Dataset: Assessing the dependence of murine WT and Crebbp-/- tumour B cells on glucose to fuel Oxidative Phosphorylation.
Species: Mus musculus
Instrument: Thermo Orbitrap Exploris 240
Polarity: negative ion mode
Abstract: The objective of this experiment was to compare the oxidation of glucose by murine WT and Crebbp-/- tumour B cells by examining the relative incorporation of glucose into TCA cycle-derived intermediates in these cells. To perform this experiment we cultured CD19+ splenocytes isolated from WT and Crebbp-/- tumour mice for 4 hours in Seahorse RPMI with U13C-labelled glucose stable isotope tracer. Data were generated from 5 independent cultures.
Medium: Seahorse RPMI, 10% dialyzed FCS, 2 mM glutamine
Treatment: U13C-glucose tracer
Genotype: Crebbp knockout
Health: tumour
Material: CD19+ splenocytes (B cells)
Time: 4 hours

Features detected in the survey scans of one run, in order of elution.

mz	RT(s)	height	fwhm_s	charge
191.119	147	4.9e4	29	-
118.993	147	3.7e4	11	-
115.030	148	4.0e5	21	-
189.140	148	2.1e5	27	1
199.134	148	1.4e5	27	-
293.176	148	1.4e5	31	1
115.007	148	5.1e4	47	-
811.532	148	4.6e4	50	-
214.189	148	4.2e4	16	-
171.139	148	2.4e5	26	-
137.024	148	1.5e5	7	-
153.992	148	7.1e4	25	-
314.140	148	6.8e4	18	-
255.197	148	6.3e4	23	-
330.171	148	6.2e4	23	-
235.170	148	5.3e4	49	-
277.145	148	5.2e4	28	-
130.023	148	5.0e4	14	-
255.160	148	5.0e4	15	-
283.192	148	4.1e4	50	-
215.165	148	3.8e4	7	-
271.192	148	3.8e4	12	-
210.114	149	8.3e4	19	-
105.046	149	6.6e4	21	-
131.035	149	5.6e4	19	-
273.076	149	5.1e4	21	-
716.524	149	5.0e4	9	-
81.047	149	4.8e4	11	-
309.280	149	4.8e4	19	-
136.090	149	4.8e4	14	-
824.584	149	4.2e4	16	-
154.041	150	5.0e5	221	-
79.957	150	1.1e5	36	-
108.082	150	9.4e4	27	-
166.051	150	7.3e4	12	-
473.283	150	6.1e4	20	-
765.527	150	4.7e4	12	-
313.079	150	4.2e4	40	-
197.118	150	3.9e4	18	-
168.057	151	4.5e5	206	1
214.135	151	2.1e5	25	-
196.025	151	1.8e5	21	-
328.156	151	1.7e5	18	-
258.921	151	7.3e4	32	-
246.057	151	5.7e4	11	-
163.088	151	5.1e4	28	-
138.988	151	4.9e4	10	-
149.072	151	4.5e4	13	-
115.004	152	5.6e5	66	-
873.671	152	3.3e5	12	1
325.156	152	1.7e5	13	-
165.021	152	1.5e5	29	-
106.041	152	1.5e5	9	-
133.077	152	1.3e5	29	-
83.025	152	1.2e5	5	-
312.172	152	1.1e5	21	-
152.072	152	1.1e5	10	-
239.112	152	1.1e5	22	-
772.530	152	5.5e4	6	-
761.545	152	5.3e4	4	-
332.065	152	4.9e4	29	-
887.558	152	3.7e4	22	-
763.561	153	7.6e5	11	1
381.203	153	6.5e5	17	1
171.103	153	6.3e5	16	-
168.050	153	4.5e5	31	-
386.182	153	4.2e5	9	1
339.200	153	2.8e5	15	-
179.989	153	2.2e5	18	-
871.655	153	1.7e5	14	1
307.166	153	1.1e5	21	-
167.054	153	8.1e4	18	-
162.031	153	7.8e4	9	-
418.187	153	7.0e4	18	-
247.137	153	6.4e4	18	-
267.109	153	6.3e4	13	-
188.952	153	6.2e4	5	-
398.182	153	5.1e4	6	-
147.093	153	4.7e4	34	-
804.576	153	4.7e4	5	-
225.113	153	4.3e4	14	-
358.130	153	4.2e4	9	-
301.072	153	4.0e4	47	-
832.608	153	3.9e4	5	-
171.012	154	6.0e5	5	-
154.087	154	3.0e5	8	-
265.148	154	1.9e5	21	-
71.014	154	1.8e5	28	-
162.982	154	8.0e4	20	-
80.012	154	7.1e4	22	-
448.212	154	7.0e4	4	-
221.155	154	5.8e4	27	-
144.992	154	5.6e4	11	-
282.995	154	4.9e4	224	-
181.992	154	4.3e4	9	-
215.138	154	4.1e4	19	-
211.134	154	3.8e4	22	-
129.019	155	7.8e5	16	-
239.140	155	6.4e5	35	1
311.169	155	5.4e5	17	-
325.184	155	5.3e5	16	1
167.058	155	5.0e5	36	1
112.986	155	2.4e5	15	-
248.080	155	2.3e5	6	2
297.153	155	2.1e5	20	-
116.929	155	1.7e5	16	-
239.093	155	1.3e5	15	-
194.119	155	1.2e5	12	-
182.989	155	1.1e5	15	-
210.077	155	7.2e4	12	-
262.145	155	6.8e4	23	-
570.341	156	7.2e5	4	1
242.176	156	7.1e5	4	-
436.283	156	6.4e5	4	-
437.267	156	5.7e5	4	-
241.072	156	4.3e5	5	-
464.315	156	4.1e5	5	-
542.346	156	3.7e5	3	-
227.093	156	3.4e5	5	-
223.061	156	3.4e5	5	-
661.387	156	3.1e5	5	-
254.103	156	2.7e5	5	-
252.135	156	2.4e5	4	-
225.077	156	2.2e5	9	-
478.294	156	2.2e5	4	-
269.103	156	2.1e5	15	-
342.135	156	1.7e5	18	-
193.051	156	1.5e5	5	-
165.058	156	1.4e5	8	-
351.145	156	1.3e5	5	-
211.098	156	1.3e5	5	-
241.108	156	1.3e5	6	-
168.067	156	1.1e5	5	-
163.015	156	1.0e5	21	-
397.198	156	1.0e5	5	-
197.082	156	9.3e4	15	-
261.113	156	9.3e4	18	-
163.077	156	8.7e4	7	-
275.093	156	8.5e4	20	-
229.145	156	7.7e4	11	-
190.016	156	7.5e4	22	-
317.140	156	7.5e4	23	-
311.162	156	6.8e4	9	-
196.062	156	6.7e4	16	-
169.051	156	6.2e4	17	-
195.103	156	5.9e4	8	-
293.151	156	5.7e4	7	-
199.097	157	6.5e5	4	-
599.320	157	6.4e5	4	-
113.061	157	6.2e5	4	-
173.118	157	5.0e5	5	-
143.035	157	4.6e5	4	-
213.077	157	4.1e5	4	-
143.071	157	4.0e5	4	-
134.047	157	3.8e5	3	-
199.061	157	3.7e5	4	-
129.056	157	3.7e5	5	-
438.299	157	3.6e5	4	-
224.093	157	3.5e5	4	-
181.062	157	3.4e5	3	-
99.045	157	3.4e5	4	-
173.046	157	3.1e5	4	-
187.061	157	3.0e5	4	-
260.129	157	2.9e5	4	-
201.077	157	2.8e5	4	-
215.092	157	2.8e5	4	-
155.071	157	2.7e5	5	-
185.118	157	2.6e5	23	-
199.170	157	2.6e5	24	-
187.134	157	2.2e5	6	-
187.098	157	2.2e5	5	-
181.087	157	2.2e5	5	-
223.109	157	2.2e5	5	-
243.088	157	2.2e5	4	-
169.087	157	2.1e5	5	-
170.082	157	2.1e5	4	-
205.051	157	1.9e5	4	-
94.030	157	1.9e5	5	-
270.098	157	1.9e5	4	-
184.062	157	1.8e5	5	-
127.076	157	1.7e5	9	-
229.108	157	1.7e5	3	-
185.046	157	1.7e5	7	-
177.056	157	1.6e5	4	-
344.150	157	1.5e5	4	-
231.088	157	1.5e5	4	-
179.035	157	1.4e5	7	-
127.040	157	1.3e5	5	-
166.058	157	1.3e5	10	-
168.030	157	1.3e5	5	-
310.130	157	1.3e5	4	-
227.129	157	1.3e5	17	-
211.061	157	1.2e5	5	-
160.015	157	1.2e5	5	-
461.160	157	1.2e5	18	-
215.129	157	1.2e5	6	-
173.082	157	1.2e5	5	-
111.045	157	1.2e5	4	-
201.113	157	1.1e5	5	-
213.113	157	1.1e5	15	-
